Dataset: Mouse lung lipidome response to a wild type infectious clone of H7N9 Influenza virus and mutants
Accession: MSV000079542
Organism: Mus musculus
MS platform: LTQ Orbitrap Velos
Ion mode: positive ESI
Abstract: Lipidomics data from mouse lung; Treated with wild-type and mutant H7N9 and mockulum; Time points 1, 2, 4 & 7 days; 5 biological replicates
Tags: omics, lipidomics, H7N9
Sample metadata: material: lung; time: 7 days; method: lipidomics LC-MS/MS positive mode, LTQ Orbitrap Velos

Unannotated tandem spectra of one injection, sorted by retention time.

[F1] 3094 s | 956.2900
[893.398, int 10000 | 631.824, int 9614 | 938.853, int 7930 | 356.146, int 7153 | 938.196, int 7114 | 430.181, int 5850 | 431.211, int 5566 | 613.817, int 5176 | 357.202, int 5132 | 433.276, int 4539]

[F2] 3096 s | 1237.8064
[930.853, int 10000 | 758.604, int 5825 | 929.965, int 3503 | 654.241, int 2791 | 768.928, int 2372 | 606.771, int 2228 | 1220.399, int 2095 | 1092.908, int 1493 | 480.426, int 1353 | 767.662, int 1350]

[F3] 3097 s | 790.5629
[605.605, int 10000 | 184.060, int 6567 | 649.612, int 3748 | 550.389, int 796 | 732.668, int 599 | 606.516, int 238]

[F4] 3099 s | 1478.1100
[758.629, int 10000 | 720.629, int 8506 | 746.656, int 2201 | 732.651, int 1910 | 772.683, int 1422 | 734.664, int 1169 | 941.748, int 661 | 903.807, int 579 | 1419.236, int 551 | 760.640, int 293]

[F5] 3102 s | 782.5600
[183.991, int 10000 | 722.516, int 2030 | 723.503, int 1022 | 598.611, int 303 | 721.762, int 224]

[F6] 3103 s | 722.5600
[184.072, int 10000 | 185.076, int 2603 | 186.077, int 1185 | 124.999, int 276]

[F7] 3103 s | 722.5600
[184.036, int 10000 | 185.009, int 3242 | 186.004, int 1324 | 598.511, int 673 | 364.253, int 231 | 362.300, int 204]

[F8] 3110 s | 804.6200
[745.527, int 10000 | 663.622, int 5732 | 621.562, int 1438 | 746.611, int 1313 | 619.576, int 686 | 786.645, int 546 | 184.065, int 484 | 681.549, int 392 | 605.587, int 390 | 761.563, int 279]

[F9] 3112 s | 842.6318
[184.072, int 10000 | 657.571, int 3838 | 659.498, int 2223 | 100.113, int 617 | 146.982, int 577 | 95.085, int 558 | 441.927, int 532 | 513.820, int 486 | 144.860, int 483 | 655.560, int 457]

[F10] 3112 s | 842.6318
[784.688, int 10000 | 657.663, int 6733 | 783.619, int 2090 | 701.609, int 1311 | 656.700, int 837 | 655.652, int 568 | 824.633, int 399 | 782.807, int 238 | 658.652, int 233]

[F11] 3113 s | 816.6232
[184.057, int 10000 | 631.640, int 9053 | 758.650, int 5635 | 675.605, int 2178 | 756.626, int 2018 | 757.635, int 1793 | 798.684, int 1335 | 550.431, int 1182 | 759.273, int 373 | 630.651, int 314]

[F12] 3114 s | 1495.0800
[748.631, int 10000 | 747.699, int 7280 | 762.788, int 3787 | 749.796, int 3210 | 1436.368, int 3127 | 763.662, int 2766 | 746.748, int 2617 | 760.772, int 2341 | 760.072, int 2090 | 733.828, int 1633]

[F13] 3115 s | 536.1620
[299.060, int 10000 | 281.050, int 7759 | 149.044, int 5728 | 415.035, int 4836 | 344.975, int 2325 | 359.027, int 1639 | 167.054, int 1316 | 221.083, int 1163 | 341.016, int 1091 | 223.062, int 1035]

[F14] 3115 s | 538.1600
[301.057, int 10000 | 149.044, int 9160 | 299.060, int 8442 | 417.033, int 7856 | 283.047, int 7524 | 281.050, int 6221 | 300.061, int 3953 | 346.972, int 3245 | 282.050, int 2773 | 151.041, int 2428]

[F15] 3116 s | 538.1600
[521.121, int 10000 | 505.162, int 3701 | 283.071, int 1238 | 281.067, int 920 | 282.055, int 492 | 521.839, int 455 | 504.473, int 278]

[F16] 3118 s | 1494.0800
[747.650, int 10000 | 746.647, int 6489 | 748.725, int 4700 | 761.636, int 2150 | 760.654, int 1147 | 762.616, int 968 | 734.635, int 865 | 759.807, int 743 | 735.714, int 695 | 758.667, int 544]

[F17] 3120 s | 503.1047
[149.044, int 10000 | 299.060, int 7124 | 281.050, int 5698 | 344.974, int 4504 | 415.035, int 2761 | 167.054, int 2218 | 221.083, int 2097 | 359.027, int 1720 | 326.964, int 1172 | 341.016, int 1037]

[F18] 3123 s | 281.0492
[263.224, int 10000 | 245.239, int 3381 | 264.102, int 2040 | 163.132, int 1599 | 262.235, int 1299 | 223.151, int 1220 | 203.204, int 1133 | 149.164, int 1100 | 124.114, int 1053 | 225.173, int 983]

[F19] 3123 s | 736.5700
[184.072, int 10000 | 185.076, int 2524 | 186.077, int 1065 | 124.999, int 322]

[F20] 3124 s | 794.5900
[184.037, int 10000 | 735.579, int 1840 | 185.030, int 1823 | 186.033, int 415 | 611.581, int 328]

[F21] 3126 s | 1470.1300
[735.660, int 10000 | 734.708, int 5981 | 736.606, int 5352 | 749.644, int 1520 | 750.650, int 815 | 748.655, int 785 | 918.720, int 589 | 1411.181, int 588 | 919.681, int 490 | 917.693, int 271]

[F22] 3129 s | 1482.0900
[747.652, int 10000 | 735.678, int 8848 | 748.747, int 6904 | 734.649, int 5234 | 736.738, int 5151 | 746.658, int 4409 | 761.824, int 1451 | 762.753, int 1122 | 749.811, int 1088 | 1423.234, int 955]

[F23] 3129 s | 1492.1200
[758.618, int 10000 | 734.599, int 8662 | 772.608, int 1569 | 757.629, int 1392 | 748.656, int 1322 | 756.626, int 933 | 746.591, int 748 | 941.694, int 551 | 917.695, int 537 | 1433.213, int 533]

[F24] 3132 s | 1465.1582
[917.641, int 10000 | 734.610, int 7251 | 731.624, int 5830 | 748.630, int 753 | 745.644, int 408 | 918.330, int 358 | 732.359, int 265]

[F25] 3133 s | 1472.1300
[184.072, int 10000 | 185.076, int 2188 | 186.077, int 1174 | 124.999, int 361]

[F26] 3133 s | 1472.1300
[736.644, int 10000 | 735.659, int 7451 | 737.630, int 7305 | 734.649, int 2627 | 738.605, int 2236 | 750.656, int 1519 | 751.698, int 968 | 749.663, int 887 | 1413.170, int 698 | 920.796, int 622]

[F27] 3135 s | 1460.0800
[768.767, int 10000 | 718.819, int 4602 | 692.860, int 4170 | 742.573, int 3762 | 782.787, int 3582 | 723.657, int 2549 | 732.706, int 2350 | 726.568, int 2031 | 769.676, int 1875 | 909.370, int 1868]

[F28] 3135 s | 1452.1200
[718.642, int 10000 | 734.614, int 6143 | 748.647, int 1359 | 732.649, int 1105 | 735.613, int 1007 | 917.733, int 958 | 717.670, int 896 | 1393.142, int 545 | 736.574, int 508 | 716.740, int 463]

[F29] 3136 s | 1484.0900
[750.729, int 10000 | 736.662, int 7896 | 749.637, int 7280 | 735.771, int 6733 | 748.680, int 6333 | 737.684, int 5898 | 734.692, int 5405 | 1425.230, int 3811 | 747.769, int 3201 | 718.785, int 3037]

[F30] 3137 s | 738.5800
[184.072, int 10000 | 186.077, int 4907 | 185.076, int 4482 | 187.080, int 1141 | 124.999, int 280]

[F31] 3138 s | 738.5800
[184.021, int 10000 | 186.034, int 5381 | 185.031, int 5317 | 679.659, int 1344 | 187.048, int 1271 | 188.108, int 251 | 499.471, int 220]

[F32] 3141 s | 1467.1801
[735.704, int 10000 | 732.637, int 9004 | 734.566, int 5234 | 736.747, int 4553 | 733.582, int 4014 | 749.754, int 3042 | 918.701, int 2285 | 919.746, int 1820 | 917.830, int 1256 | 820.805, int 1080]

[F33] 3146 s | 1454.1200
[734.601, int 10000 | 720.606, int 7651 | 719.645, int 4534 | 735.650, int 3130 | 718.659, int 1687 | 736.630, int 1458 | 748.683, int 1255 | 1395.192, int 875 | 749.711, int 673 | 733.624, int 585]

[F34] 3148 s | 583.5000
[279.267, int 10000 | 583.505, int 5312 | 95.085, int 3606 | 121.101, int 2166 | 109.101, int 1628 | 107.085, int 1549 | 97.064, int 1381 | 93.070, int 1359 | 97.101, int 1215 | 135.116, int 1193]

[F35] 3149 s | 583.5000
[279.286, int 10000 | 565.602, int 3259 | 269.202, int 2336 | 491.564, int 1719 | 285.228, int 1378 | 203.222, int 967 | 287.271, int 799 | 547.572, int 720 | 509.622, int 685 | 267.291, int 681]

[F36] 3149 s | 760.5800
[184.005, int 10000 | 701.647, int 2971 | 185.018, int 1853 | 700.559, int 441 | 185.985, int 410 | 504.430, int 391 | 478.538, int 352 | 479.448, int 257 | 717.642, int 204 | 165.957, int 203]

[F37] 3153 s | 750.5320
[184.072, int 10000 | 387.288, int 2937 | 198.087, int 1434 | 361.270, int 1423 | 266.284, int 972 | 428.143, int 738 | 530.513, int 736 | 550.490, int 692 | 386.281, int 679 | 674.586, int 659]

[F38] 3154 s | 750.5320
[364.252, int 10000 | 390.280, int 6338 | 609.653, int 5776 | 387.294, int 4036 | 732.652, int 2983 | 361.283, int 2150 | 365.234, int 1348 | 184.050, int 1279 | 691.640, int 627 | 386.294, int 542]

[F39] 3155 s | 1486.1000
[184.072, int 10000 | 1297.313, int 1560 | 185.076, int 1026 | 861.670, int 482 | 528.623, int 442 | 935.353, int 416 | 398.185, int 412 | 910.812, int 397 | 350.672, int 393 | 436.221, int 386]

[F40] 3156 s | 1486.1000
[751.774, int 10000 | 750.745, int 7280 | 735.733, int 6387 | 736.784, int 6211 | 752.738, int 5981 | 1119.072, int 4355 | 734.641, int 4163 | 749.772, int 2338 | 768.656, int 2319 | 1120.842, int 1952]

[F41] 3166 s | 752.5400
[734.608, int 10000 | 391.261, int 8428 | 365.268, int 7495 | 390.299, int 7495 | 392.299, int 7051 | 364.278, int 5815 | 366.231, int 5337 | 388.376, int 4551 | 389.399, int 2793 | 362.276, int 2527]

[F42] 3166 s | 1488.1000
[1120.798, int 10000 | 1121.419, int 6968 | 754.625, int 3337 | 756.671, int 2087 | 748.670, int 1050 | 753.828, int 1032 | 992.596, int 569 | 571.599, int 445 | 697.635, int 382 | 749.651, int 382]

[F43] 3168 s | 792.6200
[651.577, int 10000 | 734.625, int 5835 | 184.017, int 2123 | 607.682, int 654 | 733.766, int 265 | 652.586, int 256]

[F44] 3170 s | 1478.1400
[744.675, int 10000 | 734.635, int 6182 | 748.648, int 1343 | 758.688, int 1302 | 917.704, int 697 | 743.853, int 498 | 1419.189, int 482 | 927.766, int 307 | 735.719, int 239 | 736.685, int 206]

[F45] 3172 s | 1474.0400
[737.698, int 10000 | 736.736, int 6982 | 738.694, int 6968 | 739.640, int 4307 | 735.656, int 3967 | 1415.157, int 1494 | 752.806, int 1105 | 734.814, int 956 | 751.715, int 815 | 753.691, int 801]

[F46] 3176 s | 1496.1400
[761.676, int 10000 | 735.659, int 8237 | 762.671, int 5981 | 734.645, int 5645 | 760.682, int 5430 | 736.683, int 4629 | 749.723, int 1410 | 775.728, int 1385 | 748.725, int 1121 | 776.715, int 1003]

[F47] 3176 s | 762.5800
[183.992, int 10000 | 184.980, int 2861 | 185.993, int 1071 | 378.176, int 321 | 478.326, int 226]

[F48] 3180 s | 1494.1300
[760.675, int 10000 | 734.648, int 9395 | 774.667, int 1589 | 748.669, int 1471 | 943.734, int 637 | 1435.207, int 597 | 917.727, int 495 | 759.826, int 363 | 761.492, int 296 | 735.658, int 272]

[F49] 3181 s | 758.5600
[699.576, int 10000 | 698.594, int 6289 | 184.031, int 3271 | 575.555, int 1144 | 697.798, int 869 | 574.588, int 851 | 573.655, int 270 | 553.582, int 208]

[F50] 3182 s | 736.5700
[184.072, int 10000 | 185.076, int 2466 | 186.077, int 1067 | 124.999, int 261]

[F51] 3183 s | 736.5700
[184.065, int 10000 | 185.035, int 3005 | 186.026, int 1042]

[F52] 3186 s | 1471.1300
[735.669, int 10000 | 736.655, int 9355 | 734.690, int 4094 | 737.640, int 3711 | 750.675, int 1548 | 749.689, int 1120 | 919.771, int 702 | 1412.334, int 646 | 751.676, int 625 | 918.731, int 607]

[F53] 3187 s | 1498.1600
[184.072, int 10000 | 185.076, int 2325 | 186.076, int 1102 | 124.999, int 1006 | 98.984, int 379]

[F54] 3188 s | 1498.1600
[762.647, int 10000 | 736.660, int 8872 | 763.655, int 7148 | 735.656, int 6816 | 761.679, int 6489 | 737.669, int 6025 | 734.643, int 2783 | 764.744, int 2603 | 760.669, int 2585 | 738.641, int 1985]

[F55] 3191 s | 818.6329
[760.665, int 10000 | 677.640, int 5049 | 184.041, int 3462 | 759.593, int 2231 | 633.676, int 1311 | 758.692, int 1168 | 800.659, int 309 | 757.955, int 205]

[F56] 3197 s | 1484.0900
[750.701, int 10000 | 734.739, int 9302 | 748.764, int 4231 | 749.660, int 3630 | 735.737, int 2998 | 1232.156, int 1223 | 1425.343, int 1130 | 763.876, int 1028 | 747.934, int 938 | 764.830, int 934]

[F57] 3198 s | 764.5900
[184.072, int 10000 | 186.077, int 4236 | 185.076, int 3975 | 187.080, int 985 | 124.999, int 457]

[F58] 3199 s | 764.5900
[183.998, int 10000 | 184.992, int 4868 | 185.985, int 4683 | 187.069, int 1021 | 623.634, int 634 | 705.501, int 368 | 721.666, int 282 | 746.447, int 266]

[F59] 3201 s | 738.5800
[184.072, int 10000 | 186.077, int 5264 | 185.076, int 4382 | 187.080, int 1188 | 124.999, int 376 | 118.049, int 266 | 188.081, int 208]

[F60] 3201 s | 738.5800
[184.015, int 10000 | 185.986, int 6050 | 185.002, int 5122 | 186.947, int 1876 | 679.548, int 460 | 188.105, int 394 | 695.632, int 266 | 499.462, int 243 | 720.661, int 218 | 350.270, int 210]
